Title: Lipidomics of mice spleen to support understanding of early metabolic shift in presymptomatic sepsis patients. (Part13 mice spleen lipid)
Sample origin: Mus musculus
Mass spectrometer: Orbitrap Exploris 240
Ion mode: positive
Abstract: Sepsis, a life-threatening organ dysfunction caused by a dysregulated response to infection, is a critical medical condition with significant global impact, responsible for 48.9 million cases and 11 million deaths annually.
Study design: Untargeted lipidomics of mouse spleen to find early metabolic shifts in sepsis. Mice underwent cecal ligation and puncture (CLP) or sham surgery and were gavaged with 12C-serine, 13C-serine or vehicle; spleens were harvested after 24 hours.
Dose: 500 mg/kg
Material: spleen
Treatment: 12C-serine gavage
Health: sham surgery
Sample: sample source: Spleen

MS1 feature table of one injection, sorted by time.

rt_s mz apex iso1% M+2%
453 228.105 2.4e5 - -
453 835.217 2.2e5 - -
453 736.584 2.2e5 - -
453 470.369 2.0e5 - -
454 203.086 9.6e5 - -
454 738.529 7.3e5 - -
454 559.488 2.8e5 - -
454 496.421 2.5e5 - -
454 916.527 2.1e5 - -
454 227.451 2.2e6 - -
454 847.544 8.1e5 - -
454 831.657 5.7e5 - -
454 689.217 3.9e5 - -
454 802.552 3.4e5 - -
455 388.254 2.5e5 - -
456 805.030 5.2e5 - -
456 1207.838 3.8e5 116 -
456 816.558 3.1e5 - -
456 440.358 2.3e5 - -
456 720.552 1.3e6 50 -
456 769.557 6.7e5 - -
456 759.456 6.2e5 - -
456 778.546 6.2e5 - -
456 1148.337 4.6e5 151 -
456 839.513 4.0e5 - -
457 781.054 8.1e5 - -
457 398.762 8.0e5 56 -
457 1182.333 6.7e5 127 -
457 942.527 5.6e5 44 -
457 782.230 4.2e5 - -
457 811.541 3.2e5 147 -
458 759.501 1.4e6 - -
458 842.522 1.4e6 59 21
458 770.061 1.1e6 - -
458 817.622 5.8e5 - -
458 816.622 5.1e5 - -
458 832.659 3.1e5 - -
458 686.182 2.8e5 - -
458 432.280 2.8e5 - -
458 985.528 2.1e5 - -
458 759.645 1.3e6 - -
458 848.544 9.4e5 50 -
458 914.529 6.8e5 56 -
458 803.249 6.7e5 - -
458 910.511 6.4e5 46 -
458 865.530 5.8e5 - -
458 832.295 4.7e5 - -
458 770.562 4.5e5 - -
458 791.249 2.4e5 - -
458 703.575 2.2e5 - -
459 798.162 1.3e6 80 -
459 777.540 8.9e5 118 -
459 917.544 4.8e5 70 -
459 750.545 4.6e5 - -
459 1156.323 3.6e5 160 -
459 801.158 3.5e5 - -
459 1207.333 2.6e5 - -
459 832.496 2.5e5 - -
459 796.572 2.3e5 - -
459 536.166 2.2e5 - -
459 792.244 2.2e5 - -
460 797.162 1.6e6 - -
460 614.484 2.5e5 - -
460 781.187 1.4e6 76 57
460 833.294 3.3e5 68 -
460 552.499 3.2e5 - -
460 463.741 3.1e5 - -
460 781.591 3.1e5 - -
461 520.334 2.0e5 - -
462 297.083 1.8e5 - -
463 690.508 9.1e5 41 17
463 746.257 2.8e5 - -
465 710.511 2.7e5 - -
466 724.529 2.4e5 - -
468 687.219 4.6e5 - -
468 488.301 2.2e5 - -
468 706.230 3.2e5 - -
468 411.770 1.9e5 49 -
469 728.266 1.6e6 64 50
469 717.590 9.0e5 47 13
469 688.216 3.6e5 49 -
469 826.491 2.0e5 - -
469 721.163 1.9e5 - -
469 714.249 1.7e5 - -
469 742.283 4.6e5 53 -
469 242.121 1.9e5 - -
470 686.220 7.6e5 - -
470 801.079 1.7e5 97 -
471 852.230 1.3e6 81 69
471 820.585 7.3e5 46 16
471 880.262 6.2e5 - -
471 912.198 4.1e5 82 -
471 810.526 4.1e5 45 -
471 593.158 3.8e5 54 30
471 895.276 3.5e5 54 -
471 566.457 3.0e5 - -
471 468.389 2.5e5 - -
471 915.195 2.2e5 40 -
471 873.160 1.8e5 - -
471 762.504 1.3e6 50 -
